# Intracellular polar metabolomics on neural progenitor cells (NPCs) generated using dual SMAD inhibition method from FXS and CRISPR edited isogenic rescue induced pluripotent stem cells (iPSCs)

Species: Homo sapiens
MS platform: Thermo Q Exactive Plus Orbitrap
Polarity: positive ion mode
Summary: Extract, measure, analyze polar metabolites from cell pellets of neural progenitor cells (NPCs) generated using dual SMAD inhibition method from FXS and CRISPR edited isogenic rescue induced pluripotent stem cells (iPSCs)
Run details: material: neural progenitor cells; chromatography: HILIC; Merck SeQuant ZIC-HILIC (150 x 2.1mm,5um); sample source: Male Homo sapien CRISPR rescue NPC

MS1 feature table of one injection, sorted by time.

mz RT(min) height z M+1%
306.075 11.62 8.0e4 - -
185.630 11.62 6.4e4 - -
215.102 11.62 4.2e4 - -
827.753 11.65 1.1e5 - -
529.987 11.65 4.7e4 - -
148.087 11.65 4.1e4 - -
156.102 11.65 3.9e4 - -
192.098 11.65 3.8e4 - -
131.082 11.67 7.1e4 - -
172.112 11.67 4.5e4 - -
257.113 11.67 4.4e4 - -
130.123 11.67 3.7e4 - -
118.082 11.70 9.1e4 - -
189.134 11.70 4.6e4 - -
127.050 11.70 4.1e4 - -
237.163 11.70 4.0e4 - -
183.077 11.70 3.3e4 - -
128.090 11.70 3.0e4 - -
357.249 11.72 2.9e5 1 17
182.023 11.72 4.8e4 - -
177.095 11.72 3.5e4 - -
91.055 11.74 9.3e4 - -
122.077 11.74 4.4e4 - -
179.129 11.77 7.7e4 - -
192.138 11.77 4.7e4 - -
75.058 11.77 4.1e4 - -
209.092 11.79 4.2e4 - -
250.093 11.82 3.3e5 - -
581.041 11.82 7.0e4 - -
182.081 11.82 5.7e4 - -
82.066 11.82 4.9e4 - -
172.133 11.82 4.1e4 - -
405.009 11.84 5.5e5 - -
428.036 11.84 4.7e4 - -
164.070 11.84 4.5e4 - -
148.116 11.84 4.4e4 - -
122.060 11.84 4.4e4 - -
179.990 11.84 4.4e4 - -
422.035 11.87 1.2e5 - -
91.054 11.87 1.0e5 - -
617.697 11.87 8.2e4 - -
186.022 11.87 7.6e4 - -
97.029 11.87 7.3e4 - -
161.096 11.87 6.6e4 - -
417.376 11.87 5.5e4 - -
129.055 11.87 5.0e4 - -
204.032 11.87 4.7e4 - -
150.055 11.87 4.2e4 - -
172.169 11.87 3.6e4 - -
147.068 11.87 3.4e4 - -
598.067 11.89 2.2e5 - -
603.023 11.89 7.0e4 - -
212.105 11.89 6.5e4 - -
74.099 11.89 5.6e4 - -
185.165 11.89 5.1e4 - -
216.087 11.89 4.9e4 - -
523.997 11.91 4.7e5 1 11
243.157 11.91 1.8e5 - -
706.511 11.91 8.5e4 - -
710.649 11.91 6.3e4 - -
563.977 11.91 6.1e4 - -
213.639 11.91 4.5e4 - -
97.040 11.91 4.5e4 - -
429.278 11.91 4.4e4 - -
545.966 11.91 3.8e4 - -
105.074 11.94 4.7e4 - -
240.142 11.94 4.4e4 - -
156.102 11.94 3.9e4 - -
365.206 11.94 3.8e4 - -
163.144 11.94 3.7e4 - -
200.092 11.96 4.5e4 - -
206.102 11.96 3.8e4 - -
119.086 11.99 1.1e5 - -
671.163 11.99 8.0e4 - -
243.659 11.99 6.2e4 - -
178.105 11.99 4.5e4 - -
124.044 11.99 4.4e4 - -
280.186 11.99 3.8e4 - -
744.587 12.01 1.4e5 - -
156.042 12.01 1.3e5 - -
618.448 12.01 7.1e4 - -
146.129 12.01 4.6e4 - -
184.097 12.01 3.7e4 - -
192.138 12.01 3.3e4 - -
203.175 12.03 2.1e5 - -
745.043 12.03 1.2e5 - -
745.224 12.03 5.0e4 - -
149.107 12.03 4.3e4 - -
278.247 12.03 4.2e4 - -
744.860 12.06 2.1e5 - -
744.951 12.06 1.1e5 - -
100.040 12.06 3.9e4 - -
204.123 12.06 3.9e4 - -
744.678 12.08 2.1e5 - -
91.055 12.08 9.7e4 - -
148.108 12.08 4.6e4 - -
269.211 12.08 4.1e4 - -
150.091 12.08 4.0e4 - -
744.769 12.11 2.9e5 - -
744.405 12.11 1.1e5 - -
818.845 12.11 1.0e5 2 95
178.072 12.11 4.7e4 - -
165.121 12.11 4.4e4 - -
268.119 12.11 3.7e4 - -
164.128 12.11 3.5e4 - -
147.068 12.11 3.3e4 - -
744.495 12.13 1.3e5 - -
142.948 12.13 1.0e5 - -
280.983 12.13 7.2e4 - -
180.138 12.13 4.8e4 - -
115.050 12.13 4.4e4 - -
365.206 12.13 3.8e4 - -
819.045 12.15 1.6e5 - -
818.945 12.15 1.2e5 - -
132.089 12.15 4.4e4 - -
819.246 12.18 1.1e5 - -
819.146 12.18 1.0e5 - -
325.160 12.20 5.1e5 1 18
487.213 12.20 8.7e4 - -
705.794 12.20 6.7e4 - -
823.760 12.20 5.4e4 - -
215.157 12.20 4.7e4 - -
285.200 12.20 4.2e4 - -
347.142 12.20 4.1e4 - -
91.054 12.23 8.5e4 - -
199.132 12.23 6.3e4 - -
114.078 12.23 6.3e4 - -
172.169 12.23 5.8e4 - -
179.081 12.23 5.2e4 - -
127.050 12.23 4.2e4 - -
237.163 12.23 4.0e4 - -
164.070 12.23 3.9e4 - -
172.133 12.23 3.7e4 - -
152.057 12.25 1.5e5 - -
118.083 12.25 8.0e4 - -
142.097 12.25 7.0e4 - -
220.925 12.25 7.0e4 - -
91.095 12.25 6.3e4 - -
369.150 12.25 5.4e4 - -
117.066 12.25 4.1e4 - -
118.082 12.28 9.1e4 - -
89.108 12.28 6.4e4 - -
75.056 12.28 5.4e4 - -
209.092 12.28 5.2e4 - -
300.891 12.28 4.9e4 - -
215.102 12.28 4.1e4 - -
136.056 12.28 4.0e4 - -
128.143 12.28 4.0e4 - -
103.087 12.30 5.9e4 - -
222.112 12.30 4.7e4 - -
148.087 12.30 3.4e4 - -
993.503 12.32 7.6e4 - -
187.144 12.32 6.5e4 - -
316.190 12.32 5.9e4 - -
140.107 12.32 5.2e4 - -
169.133 12.32 4.9e4 - -
172.112 12.32 4.7e4 - -
223.165 12.32 4.5e4 - -
137.065 12.35 4.0e5 - -
193.155 12.35 7.0e4 - -
154.097 12.35 4.4e4 - -
180.044 12.35 4.1e4 - -
988.349 12.37 9.8e4 - -
251.160 12.37 7.1e4 - -
475.052 12.37 5.5e4 - -
988.466 12.40 1.8e5 - -
988.408 12.40 1.6e5 - -
254.149 12.40 1.4e5 - -
988.881 12.40 1.4e5 - -
72.045 12.40 5.6e4 - -
156.149 12.40 5.3e4 - -
168.102 12.40 4.9e4 - -
131.089 12.42 1.6e5 - -
136.076 12.42 6.1e4 - -
259.190 12.42 5.8e4 - -
137.082 12.44 1.5e5 - -
443.150 12.44 9.9e4 - -
87.056 12.44 4.9e4 - -
987.524 12.47 1.5e5 - -
468.182 12.47 1.3e5 - -
150.055 12.47 5.8e4 - -
202.107 12.47 5.7e4 - -
84.045 12.49 4.7e5 - -
191.102 12.49 2.6e5 - -
176.034 12.49 1.4e5 - -
166.050 12.49 1.4e5 - -
385.072 12.49 1.2e5 - -
400.053 12.49 1.2e5 - -
425.139 12.49 1.0e5 - -
174.039 12.49 9.7e4 - -
268.045 12.49 9.7e4 - -
138.018 12.49 9.0e4 - -
401.050 12.49 7.8e4 - -
152.034 12.49 7.3e4 - -
73.903 12.49 7.0e4 - -
237.163 12.49 6.6e4 - -
182.092 12.49 6.0e4 - -
745.043 12.49 5.0e4 - -
130.050 12.52 5.7e5 - -
360.032 12.52 5.3e5 1 12
